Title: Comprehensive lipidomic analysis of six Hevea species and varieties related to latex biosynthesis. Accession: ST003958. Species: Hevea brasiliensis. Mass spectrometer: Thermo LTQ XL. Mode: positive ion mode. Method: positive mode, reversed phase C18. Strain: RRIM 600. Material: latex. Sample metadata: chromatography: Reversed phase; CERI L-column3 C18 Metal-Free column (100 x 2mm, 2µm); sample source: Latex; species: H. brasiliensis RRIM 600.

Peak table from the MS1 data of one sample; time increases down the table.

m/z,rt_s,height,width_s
281.1,3,3.3e3,10
221.1,6,4.7e3,13
225.0,7,2.1e3,8
341.1,10,3.5e3,13
299.1,15,5.4e3,17
503.2,23,2.3e3,9
221.1,24,3.2e3,8
1146.6,24,2.1e3,9
1181.1,26,2.1e3,8
221.1,29,4.2e3,5
221.1,35,3.5e3,6
1146.6,35,2.5e3,13
341.1,38,4.2e3,30
356.1,38,2.2e3,10
1129.9,39,5.5e3,32
221.1,40,4.1e3,5
281.1,43,2.6e3,15
225.0,50,2.2e3,8
341.1,51,3.1e3,12
359.0,51,4.2e3,47
223.1,53,2.6e3,18
221.1,57,4.6e3,18
341.1,60,3.0e3,42
1146.6,62,3.1e3,64
223.1,63,2.4e3,18
281.1,64,2.2e3,37
499.3,69,5.6e3,22
527.2,72,4.6e3,13
503.1,72,3.8e3,53
439.1,72,3.2e3,11
643.4,72,2.6e3,13
857.5,79,6.2e3,13
298.2,79,4.9e3,10
202.1,79,3.5e3,19
768.5,89,4.3e3,20
503.1,89,3.0e3,23
503.3,90,6.2e3,6
467.3,91,4.9e3,8
221.1,92,3.8e3,23
998.6,94,2.1e3,9
239.0,96,1.6e3,5
281.1,104,4.4e3,15
221.1,105,4.7e3,8
481.4,105,2.4e3,5
517.3,105,2.1e3,4
281.2,106,2.0e3,7
223.1,110,2.4e3,8
416.1,111,1.8e3,8
1146.6,112,2.3e3,6
503.1,113,3.5e3,8
356.1,113,1.6e3,7
341.1,115,3.1e3,7
1129.9,123,5.7e3,100
356.1,124,1.9e3,3
221.1,126,4.3e3,16
341.1,131,3.8e3,6
851.5,132,4.9e3,26
1181.1,133,2.2e3,4
503.1,134,2.9e3,22
1146.6,138,2.4e3,9
223.1,140,2.2e3,6
850.5,141,6.5e3,13
415.2,142,2.6e3,10
503.1,144,3.2e3,47
1146.6,144,2.6e3,8
504.1,144,2.5e3,3
223.0,148,2.8e3,7
341.1,152,3.8e3,22
299.1,154,5.2e3,44
581.4,156,4.3e3,6
341.1,159,2.5e3,6
1146.6,161,2.1e3,11
341.1,162,3.5e3,25
432.2,170,5.4e3,9
263.1,170,4.6e3,11
295.1,174,2.6e3,11
460.3,174,6.4e3,6
263.1,176,4.5e3,4
438.2,176,2.7e3,6
416.2,183,6.0e3,9
355.1,188,5.9e3,8
341.1,189,3.3e3,12
438.2,195,3.9e3,9
503.1,195,2.7e3,26
359.0,201,4.4e3,31
221.1,202,4.7e3,42
341.1,205,4.2e3,7
341.1,209,4.5e3,6
221.1,212,4.4e3,8
1181.1,212,2.4e3,8
341.1,216,3.0e3,10
223.1,216,2.7e3,7
1181.1,224,1.9e3,8
341.1,225,4.2e3,8
438.2,226,4.1e3,43
221.1,226,3.8e3,14
489.1,227,1.7e3,7
223.1,229,2.0e3,12
341.1,231,3.8e3,10
1146.6,236,2.9e3,59
203.2,236,1.7e3,8
341.1,239,3.1e3,5
239.0,239,1.4e3,9
415.2,239,4.5e3,7
1129.9,242,5.8e3,183
225.1,243,2.4e3,12
503.1,244,3.2e3,26
341.1,245,4.1e3,8
221.1,249,4.2e3,16
341.1,249,3.5e3,10
226.2,252,1.3e3,6
299.1,254,5.9e3,43
359.0,254,5.5e3,35
503.1,258,3.8e3,64
223.1,260,2.3e3,8
415.1,262,2.3e3,6
225.1,262,2.1e3,4
221.1,262,4.1e3,22
341.1,262,3.7e3,14
281.0,265,3.0e3,6
359.0,269,4.5e3,69
503.1,269,2.5e3,14
281.1,274,4.9e3,29
268.6,274,1.4e3,5
503.1,276,2.6e3,8
281.2,277,2.2e3,10
209.1,278,1.8e3,6
341.1,278,3.8e3,11
223.1,279,2.1e3,8
299.1,283,5.3e3,13
221.1,284,5.3e3,29
341.1,285,2.9e3,10
1146.6,289,2.3e3,6
219.2,291,2.0e3,11
209.0,292,1.6e3,11
341.1,293,3.7e3,9
1163.7,299,2.0e3,9
429.1,301,5.5e3,59
341.1,302,3.2e3,13
503.1,303,3.3e3,36
356.1,304,1.8e3,7
223.1,307,2.2e3,6
503.1,308,3.3e3,10
221.1,310,4.2e3,6
341.1,311,3.2e3,8
341.1,317,4.2e3,10
1106.7,319,3.6e3,30
299.1,322,5.4e3,13
503.1,323,3.4e3,36
221.1,325,4.6e3,18
219.2,325,2.1e3,14
223.1,327,2.5e3,20
503.1,332,4.9e3,37
1146.6,333,2.9e3,29
209.1,333,1.6e3,5
415.1,334,2.4e3,5
203.1,334,2.0e3,3
1163.7,334,1.9e3,6
341.1,334,3.3e3,8
1106.7,336,3.7e3,112
341.1,339,3.1e3,8
223.1,342,2.8e3,8
221.1,345,5.6e3,9
299.1,346,4.6e3,9
341.1,347,3.2e3,7
223.1,352,2.4e3,5
341.1,354,3.8e3,6
416.0,357,1.8e3,3
359.0,357,4.3e3,31
216.6,359,1.2e3,7
1146.6,363,2.5e3,6
281.2,364,2.3e3,9
416.0,367,2.1e3,10
299.1,369,5.5e3,28
341.1,369,3.5e3,10
1181.1,375,1.9e3,8
223.1,376,2.3e3,10
356.1,378,2.7e3,3
341.1,379,3.8e3,5
203.2,379,1.6e3,10
225.1,380,2.0e3,10
341.1,382,3.7e3,5
299.1,383,4.4e3,8
503.1,385,4.6e3,33
1146.6,386,2.7e3,36
223.0,386,2.5e3,13
341.1,388,3.4e3,5
356.1,391,2.5e3,8
219.2,392,2.3e3,10
359.0,393,4.6e3,23
503.1,394,5.5e3,10
416.0,396,2.1e3,5
221.1,396,4.6e3,4
503.1,398,6.2e3,3
341.1,401,3.7e3,4
519.2,401,2.0e3,10
211.1,401,1.4e3,6
503.1,401,5.0e3,6
209.1,403,1.4e3,6
299.1,403,5.7e3,28
